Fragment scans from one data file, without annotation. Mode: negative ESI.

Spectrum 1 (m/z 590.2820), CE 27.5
59.0125	24
71.0125	21
72.9917	7
75.0074	17
83.0490	27
85.0282	19
87.0075	7
99.0076	10
106.0651	11
113.0234	23
115.0753	9
139.0755	15
150.0550	8
157.0862	15
249.0614	16
267.0722	8
400.1243	7
590.2818	100

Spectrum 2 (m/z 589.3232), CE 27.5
59.0125	100
69.0333	4
71.0125	20
73.0283	9
75.0074	6
83.0123	4
85.0282	11
89.0231	16
99.0077	5
101.0232	13
113.0235	17
119.0340	5
125.0234	4
161.0449	6
373.2210	5
485.3130	12
503.3242	5
527.2729	6

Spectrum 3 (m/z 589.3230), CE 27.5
59.0125	29
71.0125	9
85.0282	4
89.0230	4
101.0232	4
113.0234	7
161.0440	3
195.1388	7
253.0928	31
267.0722	6
275.2016	4
293.1799	7
293.2125	100
294.2159	9
426.2183	4
447.6873	3
552.1883	3
589.3193	10

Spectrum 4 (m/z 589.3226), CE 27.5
69.2548	3
75.0075	100

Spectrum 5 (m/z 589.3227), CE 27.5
75.0075	100

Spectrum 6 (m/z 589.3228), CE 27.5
59.0125	34
61.9870	4
71.0125	5
85.0280	3
89.0232	4
101.0232	7
113.0232	4
113.0960	3
121.1014	2
171.1023	9
183.1381	4
211.1341	2
235.1688	3
253.0924	26
275.2016	15
276.2051	4
293.2125	100
294.2161	12

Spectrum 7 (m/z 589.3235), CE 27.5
57.0333	3
59.0125	100
71.0125	28
73.0282	7
83.0128	3
85.0282	10
89.0233	13
95.0127	3
96.9587	6
101.0231	12
113.0233	20
116.9275	5
119.0338	7
161.0446	6
179.0550	4
421.1303	6
485.3130	17
503.3227	9

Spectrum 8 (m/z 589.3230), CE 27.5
59.0125	100
71.0127	27
73.0280	4
83.0124	3
85.0282	12
89.0231	15
96.9589	6
101.0233	15
113.0231	16
119.0334	5
161.0441	7
179.0551	5
421.1297	18
422.1326	3
465.1140	4
485.3109	16
486.3148	3
503.3228	10

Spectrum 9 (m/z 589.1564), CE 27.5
59.0125	19
71.0125	20
75.0075	16
85.0282	21
99.0077	11
113.0233	30
117.0335	11
119.0492	23
134.0363	39
145.0285	33
163.0392	23
175.0392	13
193.0499	27
249.0610	17
267.0717	69
413.1089	42
443.1194	100
589.1561	23

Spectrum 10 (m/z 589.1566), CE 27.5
59.0125	36
71.0125	31
75.0075	23
85.0283	28
99.0077	14
113.0233	44
119.0493	34
134.0364	45
145.0286	34
160.0159	16
163.0391	33
175.0391	18
193.0501	32
249.0611	20
267.0720	87
413.1087	64
443.1194	100
589.1542	34

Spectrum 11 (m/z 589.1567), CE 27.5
59.0125	14
71.0125	17
75.0075	16
85.0283	20
99.0076	12
113.0233	30
117.0336	14
119.0492	20
134.0363	48
145.0286	35
163.0393	17
193.0500	33
249.0612	16
267.0719	51
413.1092	26
443.1194	100
444.1227	9
589.1569	33

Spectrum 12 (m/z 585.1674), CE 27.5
87.0076	100
93.0335	5
111.0441	9
137.0236	2
213.0874	3
243.0509	12
243.0985	5

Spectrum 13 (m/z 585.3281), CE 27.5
59.0125	100
71.0126	2

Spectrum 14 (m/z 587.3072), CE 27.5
59.0125	34
71.0126	8
85.0283	4
89.0236	5
101.0233	7
113.0233	4
121.1011	5
125.0962	6
185.1176	6
221.1540	4
236.1044	4
253.0927	22
263.2017	6
273.1858	8
291.1967	100
292.1989	11
449.1611	5
527.2855	8

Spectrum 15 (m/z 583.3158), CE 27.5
71.0126	8
78.9847	6
79.9560	13
80.9639	83
85.0283	4
87.0073	4
94.9797	16
96.9588	2
106.9797	3
122.9743	4
125.0232	3
134.9743	4
148.9905	6
152.9853	7
164.9856	10
225.0071	13
299.0449	3
583.3156	100

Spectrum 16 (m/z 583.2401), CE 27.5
59.0125	67
71.0126	43
85.0283	16
89.0228	15
96.9590	13
121.0282	13
122.0368	12
165.0564	28
185.1170	23
236.8733	14
255.0300	17
300.0275	14
361.1668	70
377.0977	17
377.8226	14
523.2175	100

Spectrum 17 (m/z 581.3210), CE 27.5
59.0125	3
61.9870	100
78.9578	2
279.2327	8
280.2364	13
281.2396	8
282.2419	4
507.3184	5

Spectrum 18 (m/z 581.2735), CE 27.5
59.0125	100
61.9870	15
71.0126	24
75.0074	17
85.0285	20
89.0238	12
96.9589	28
99.0074	12
101.0234	13
113.0236	20
145.0280	10
161.0232	12
181.0497	11
197.1186	20
253.0932	37
291.1964	15
309.2069	51
581.2708	46

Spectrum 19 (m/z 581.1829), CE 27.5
59.0125	7
78.9578	100
96.9589	14
99.9245	14
115.9197	34
116.9274	25
152.9951	25
171.0053	12
172.9539	8
179.8914	37
180.8994	26
196.8943	47
235.9182	9
236.9257	26
281.2492	15
282.2519	7
506.3245	6
581.1833	48

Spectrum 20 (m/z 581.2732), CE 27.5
57.0331	8
59.0125	52
61.9870	9
71.0126	28
72.9919	10
75.0075	27
85.0283	29
87.0078	10
89.0234	9
99.0077	21
113.0233	31
121.0285	100
165.1280	22
183.1383	32
227.1284	9
249.0608	12
309.2070	16
371.0979	62

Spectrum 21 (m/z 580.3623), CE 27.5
59.0125	20
78.9578	31
96.9589	8
115.9196	4
116.9277	3
152.9951	6
168.0422	3
179.8914	5
180.8994	3
196.8941	6
224.0687	9
236.9256	3
242.0789	3
281.2486	100
282.2517	9
506.3250	50
507.3281	8

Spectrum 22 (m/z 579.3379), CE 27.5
59.0125	52
71.0125	51
83.0126	6
85.0282	9
87.0075	18
89.0232	56
96.9589	6
101.0232	26
113.0233	26
119.0339	22
143.0342	9
161.0446	10
179.0554	20
255.2327	100
256.2367	8
269.2484	13
323.0980	12
341.1087	41

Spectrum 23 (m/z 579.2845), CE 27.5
71.0126	7
78.9847	8
79.9561	12
80.9639	74
85.0282	3
87.0075	3
94.9796	18
96.9589	7
101.0232	3
106.9798	4
122.9748	5
125.0234	3
134.9750	6
148.9905	7
152.9854	8
164.9855	10
225.0071	16
579.2843	100

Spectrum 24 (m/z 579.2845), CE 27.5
59.0125	5
71.0126	8
78.9577	5
78.9847	5
79.9560	13
80.9639	79
94.9797	18
96.9589	18
125.0236	4
134.9748	5
148.9905	7
152.9851	6
164.9855	12
225.0070	14
281.2485	29
299.0435	4
506.3249	7
579.2841	100

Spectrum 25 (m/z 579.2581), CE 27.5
59.0124	20
61.9870	4
71.0128	7
78.9578	100
85.0283	6
96.9588	6
96.9686	7
152.9949	14
171.0056	15
174.0161	9
289.1807	10
307.1905	9
399.6755	5
528.6290	4

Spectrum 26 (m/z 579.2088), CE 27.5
59.0125	52
71.0126	35
73.0282	34
83.0126	13
85.0282	6
89.0231	8
101.0232	29
109.0283	8
113.0234	10
136.0155	14
151.0392	20
187.0397	6
202.0625	6
309.0765	6
324.1007	16
327.1239	7
339.1236	100
340.1270	13

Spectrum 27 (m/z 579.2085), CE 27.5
59.0125	100
71.0126	8
85.0283	5
101.0233	4
113.0232	4
281.0816	3
297.0768	7
309.0777	11
309.1138	3
312.1005	8
323.0922	3
324.1002	7
327.1237	32
328.1276	4
339.1235	27
340.1272	4
519.3174	10
537.3260	3

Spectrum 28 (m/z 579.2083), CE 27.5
59.0125	100
71.0126	10
73.0283	4
85.0284	7
89.0232	4
101.0236	6
113.0233	7
161.0447	4
297.0776	7
309.0782	9
312.1001	7
324.1010	6
327.1238	29
328.1259	4
339.1236	26
375.1451	4
519.3173	13
537.3265	4

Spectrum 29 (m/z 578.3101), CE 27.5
59.0124	2
78.9578	100
96.9685	9
152.9951	15
171.0058	20
268.0961	3
578.3098	49

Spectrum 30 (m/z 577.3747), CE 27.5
165.1280	11
183.1384	100
184.1414	6
195.1384	4
209.1180	4
211.1335	3
223.1340	4
227.1283	9
275.2020	2
293.2124	44
294.2143	5
301.1661	7
577.3741	13

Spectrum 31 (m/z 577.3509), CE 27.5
78.9578	8
110.9840	7
167.0106	4
171.1018	100
172.1052	4
255.2327	37
256.2353	3
423.2519	4
577.3513	5

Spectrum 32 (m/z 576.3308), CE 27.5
59.0125	22
70.0194	2
71.0125	2
78.9578	8
79.9560	3
80.9639	16
94.9797	3
152.9852	2
164.9855	2
168.0421	2
225.0069	4
242.0795	3
277.2173	100
278.2209	8
502.2941	24
503.2978	4

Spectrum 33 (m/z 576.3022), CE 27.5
59.0125	4
61.9870	100
277.2174	7
278.2209	13
279.2237	8
280.2267	5

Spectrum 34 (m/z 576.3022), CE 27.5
59.0126	2
61.9870	100
277.2171	4
278.2207	9
279.2240	6
280.2269	3

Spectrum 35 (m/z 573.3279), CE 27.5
59.0125	100
71.0127	15
85.0282	4
89.0233	9
101.0231	8
113.0236	7
119.0336	5
143.0349	4
161.0445	7
355.8488	4
487.3354	4

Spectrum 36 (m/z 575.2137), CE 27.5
57.0333	100
59.0126	28
71.0125	7
73.0281	4
81.0333	9
85.0283	4
96.9588	4
99.0440	37
101.0233	21
113.0236	5
121.0284	7
136.0157	19
151.0392	35
357.1350	19
431.1718	12
473.1840	7
513.2109	9
531.2826	14

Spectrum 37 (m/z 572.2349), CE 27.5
59.0125	100
71.0126	37
72.0442	23
75.0075	26
85.0282	38
87.0075	29
96.9591	15
99.0075	27
113.0233	49
161.0962	19
161.1326	20
187.1122	32
189.0912	17
205.1225	29
207.1020	14
249.0616	33
267.0721	77
572.2382	37

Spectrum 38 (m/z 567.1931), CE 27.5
59.0125	81
71.0125	45
72.9918	14
75.0074	27
79.0540	10
85.0282	40
87.0074	22
89.0232	12
99.0075	14
113.0233	64
149.0963	11
175.1120	31
177.0914	10
237.1130	11
249.0612	50
267.0721	100
507.2155	17
567.1877	15

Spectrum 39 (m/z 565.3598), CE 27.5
57.0334	4
59.0126	100
71.0126	38
73.0283	14
83.0126	6
85.0284	15
89.0232	17
95.0127	4
99.0078	4
101.0233	20
113.0234	29
119.0338	4
161.0448	11
329.2331	4
361.2970	9
505.3383	49
506.3401	6
523.3477	11

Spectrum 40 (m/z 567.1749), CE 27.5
59.0125	40
71.0125	21
78.9847	6
79.9561	14
80.9639	62
85.0282	10
87.0074	6
94.9797	14
101.0232	6
113.0234	15
134.9747	5
148.9903	8
164.9858	12
225.0069	21
267.0721	15
317.0545	7
506.3403	6
567.1752	100

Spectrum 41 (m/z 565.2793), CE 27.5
59.0126	100
61.8990	9
61.9871	14
65.0559	9
71.0124	18
85.0284	11
96.9585	13
101.0226	10
113.0230	18
147.1593	9
153.8640	8
205.9107	10
293.2139	17
310.3723	10
565.2726	12

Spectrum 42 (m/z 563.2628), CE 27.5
59.0124	100
69.9899	18
71.0126	25
99.0069	20
99.9009	20
109.0161	29
221.0888	20
229.7426	19
291.1978	97
378.1376	18
527.2849	22

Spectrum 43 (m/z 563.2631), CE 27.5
59.0125	100
61.9870	12
71.0126	16
72.9919	6
85.0283	13
89.0232	6
96.9586	8
101.0232	8
113.0237	11
201.1128	7
229.1702	6
242.0947	6
253.0928	8
291.1965	15
327.2177	10
334.9441	5
482.2567	11
563.2611	7

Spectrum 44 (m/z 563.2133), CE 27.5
59.0125	100
71.0126	42
73.0282	50
83.0126	13
85.0283	9
89.0232	14
101.0232	45
113.0233	22
119.0340	6
160.0518	7
161.0448	13
189.0550	10
190.0627	9
205.0865	9
311.1283	7
341.1393	44
342.1432	5
503.1930	9

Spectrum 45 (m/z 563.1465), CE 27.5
59.0126	85
60.9917	6
71.0126	26
72.9918	28
75.0075	18
87.0075	4
89.0232	100
99.0079	7
105.0179	4
115.0026	26
117.0183	71
133.0132	33
135.0285	15
145.0134	39
161.0082	10
221.0296	16
221.0659	4
529.8953	4

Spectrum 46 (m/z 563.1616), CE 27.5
57.0333	49
59.0126	16
71.0125	22
73.0282	13
85.0282	10
97.0283	15
99.0076	27
99.0439	6
101.0232	33
113.0233	13
125.0234	65
161.0448	12
284.0323	6
419.1194	100
420.1241	7
461.1299	40
501.1634	6
563.1560	9

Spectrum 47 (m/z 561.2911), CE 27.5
57.0331	5
59.0125	100
71.0126	27
73.0281	9
75.0073	5
85.0283	14
89.0232	12
101.0233	17
113.0233	16
121.0285	6
295.2283	8
313.2394	6
385.1146	5
457.2806	5
475.2872	9
501.3044	7
517.3018	45
518.3059	9

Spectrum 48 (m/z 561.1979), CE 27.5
59.0125	21
71.0125	10
83.0126	52
85.0282	5
89.0232	4
101.0232	5
113.0233	7
121.0285	7
122.0364	11
123.0444	4
137.0599	9
147.0441	5
221.0818	3
342.1102	5
357.1342	100
358.1378	13
501.3072	10
519.3164	3

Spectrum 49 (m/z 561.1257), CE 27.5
59.0125	100
71.0126	43
73.0283	12
85.0282	18
89.0232	17
101.0233	27
113.0233	27
119.0492	12
125.0233	11
163.0392	13
255.0298	20
267.0728	10
284.0323	15
298.0481	24
313.0712	13
415.1133	15
501.3073	17
519.3182	11

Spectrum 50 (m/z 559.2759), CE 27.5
59.0125	100
71.0126	34
72.9917	5
73.0283	19
75.0075	6
83.0126	5
85.0283	13
87.0075	8
89.0230	14
99.0076	6
101.0235	23
113.0235	10
183.1021	6
293.2108	6
473.2735	11
477.7399	8
515.2859	67
516.2892	17

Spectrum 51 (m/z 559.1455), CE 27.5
59.0125	35
71.0126	23
75.0074	10
85.0283	19
87.0075	7
89.0232	9
99.0076	9
113.0233	30
117.0335	11
119.0491	34
145.0286	44
163.0392	34
249.0613	14
267.0721	68
351.1080	8
413.1090	100
414.1117	11
559.1467	16

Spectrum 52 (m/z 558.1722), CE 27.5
57.0332	17
59.0126	22
81.0332	16
99.0075	18
99.0439	15
125.0234	90
137.0235	36
144.0293	20
165.0181	15
167.0342	100
202.0863	23
246.0821	14
347.1231	18
426.1451	12
471.1794	16
497.1573	20
515.1666	70
516.1699	17

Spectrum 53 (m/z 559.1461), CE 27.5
59.0125	26
71.0125	22
75.0075	13
85.0283	19
89.0232	6
99.0076	10
113.0233	29
117.0334	11
119.0492	40
145.0285	49
163.0392	38
249.0612	12
267.0721	69
351.1082	8
395.0984	7
413.1088	100
414.1132	10
559.1463	14

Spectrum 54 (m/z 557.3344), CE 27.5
59.0125	100
71.0126	11
79.9561	6
80.9640	36
81.9519	5
82.9598	31
82.9675	5
85.0281	4
94.9797	9
96.9756	8
101.0234	5
164.9853	5
166.9808	4
225.0070	4
227.0024	8
277.2174	59
278.2202	5
483.1520	6

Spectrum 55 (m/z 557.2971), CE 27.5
59.0126	100
71.0126	4
73.0282	2
101.0233	4
113.0234	3

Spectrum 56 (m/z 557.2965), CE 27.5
59.0125	100
71.0126	4
101.0232	3
113.0232	3

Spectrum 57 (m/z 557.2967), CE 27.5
55.0176	3
57.0333	3
59.0125	100
71.0126	46
73.0282	22
83.0126	7
85.0283	22
89.0232	11
95.0126	3
99.0076	14
101.0233	27
113.0234	17
159.0291	3
161.0447	16
383.2442	13
515.2864	44
516.2896	7
557.2966	39

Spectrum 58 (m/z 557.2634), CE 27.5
59.0125	3
79.9562	3
96.9589	100
557.2640	41

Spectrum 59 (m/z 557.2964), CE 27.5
59.0125	100
71.0126	4
85.0284	2
101.0231	2

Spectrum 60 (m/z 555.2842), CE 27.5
71.0126	7
78.9847	5
79.9560	9
80.9639	64
85.0282	2
87.0074	3
94.9796	15
101.0232	3
106.9797	3
122.9747	3
125.0235	2
134.9750	5
148.9904	6
152.9854	6
164.9854	11
225.0070	14
299.0436	3
555.2842	100

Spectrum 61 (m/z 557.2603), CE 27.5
59.0125	100
71.0125	12
73.0282	6
75.0072	3
83.0125	3
85.0282	3
89.0231	3
99.0079	3
101.0235	9
113.0232	3
119.0335	2
161.0442	3
229.1421	2
291.1961	6
513.2706	20
514.2742	4

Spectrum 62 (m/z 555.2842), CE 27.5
71.0126	9
78.9846	8
79.9561	13
80.9639	84
87.0076	4
94.9796	20
101.0232	4
106.9797	3
122.9746	6
125.0237	3
134.9750	5
148.9908	7
152.9855	9
164.9855	15
225.0072	17
255.2325	4
299.0438	3
555.2842	100

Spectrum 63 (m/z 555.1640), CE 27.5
59.0125	100
71.0124	62
72.9920	21
73.0282	23
75.0075	15
80.9635	17
85.0283	18
87.0074	17
89.0233	15
101.0234	37
113.0234	25
150.0315	26
151.0391	28
165.0548	28
249.0602	18
267.0706	18
351.2176	31
357.1338	31

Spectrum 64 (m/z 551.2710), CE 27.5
59.0125	100
71.0126	50
72.9920	9
73.0282	9
75.0076	26
85.0283	40
87.0076	11
89.0232	12
95.0126	8
99.0075	16
101.0233	17
113.0234	43
165.1278	18
183.1383	47
249.0617	18
267.0723	57
507.2811	51
508.2829	8

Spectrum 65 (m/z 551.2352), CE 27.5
57.0333	5
59.0125	24
71.0125	23
72.9919	6
75.0075	18
85.0283	29
87.0075	10
89.0231	7
95.0128	5
99.0076	10
113.0233	37
165.1277	17
183.1383	47
227.1286	6
249.0613	23
267.0720	63
301.1661	7
551.2344	100

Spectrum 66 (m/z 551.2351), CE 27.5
57.0331	6
59.0125	49
71.0125	33
72.9917	6
75.0075	19
85.0282	32
87.0075	9
89.0234	7
95.0125	7
99.0077	12
113.0233	37
165.1276	18
183.1383	44
249.0614	21
267.0721	58
301.1657	6
507.2799	24
551.2338	100

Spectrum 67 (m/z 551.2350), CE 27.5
59.0125	98
71.0126	14
85.0283	15
95.0125	6
113.0234	18
125.0235	6
209.1181	6
227.1285	18
263.0772	9
281.0881	9
287.1503	11
323.0986	8
347.0767	5
359.1505	19
361.1860	6
519.2083	6
533.2242	8
551.2343	100

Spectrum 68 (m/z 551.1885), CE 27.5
59.0125	18
71.0125	10
89.0232	8
251.0816	6
252.0903	6
253.0977	7
266.0696	8
267.1136	16
279.0773	12
280.0853	38
295.1088	100
296.1114	9
327.1349	54
339.0985	64
340.1003	7
371.1248	90
372.1278	8
551.1876	19

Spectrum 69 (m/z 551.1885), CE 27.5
59.0125	23
71.0125	10
89.0231	7
101.0232	7
253.0978	7
266.0694	7
267.1144	14
279.0779	8
280.0853	34
295.1087	85
296.1111	8
327.1349	69
328.1383	8
339.0984	24
371.1247	100
372.1277	11
403.1142	9
551.1877	20

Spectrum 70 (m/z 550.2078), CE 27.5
58.0285	11
59.0125	27
71.0125	9
74.0235	22
86.0236	11
99.0552	17
128.0343	55
143.0453	65
146.0451	7
160.0064	15
177.0332	7
179.0455	16
210.0880	16
254.0781	18
272.0888	31
288.0660	9
306.0766	100
550.2142	7

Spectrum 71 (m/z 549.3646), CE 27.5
59.0125	100
71.0126	14
73.0282	3
85.0282	6
89.0232	6
95.0127	2
101.0232	7
113.0233	12
119.0340	2
161.0446	4
345.3007	6
489.3434	7
507.3533	5

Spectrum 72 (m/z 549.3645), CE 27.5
59.0125	100
71.0126	12
73.0282	4
85.0282	4
89.0232	5
101.0234	5
113.0233	13
161.0444	4
345.3010	7
489.3428	10
507.3532	5

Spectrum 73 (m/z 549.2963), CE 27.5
79.9561	2
96.9589	100

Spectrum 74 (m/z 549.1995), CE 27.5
59.0126	24
71.0125	14
75.0074	6
85.0283	14
113.0233	17
136.0156	44
137.0235	9
151.0029	11
151.0392	62
166.0264	28
181.0500	36
249.0612	11
267.0721	30
327.1235	5
357.0981	15
372.1201	7
387.1449	100
388.1473	12

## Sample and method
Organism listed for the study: Sesbania cannabina
Instrument: Q Exactive
Study: Reference metabolome of Sesbania cannabina, several tissues, redundant spectra removed
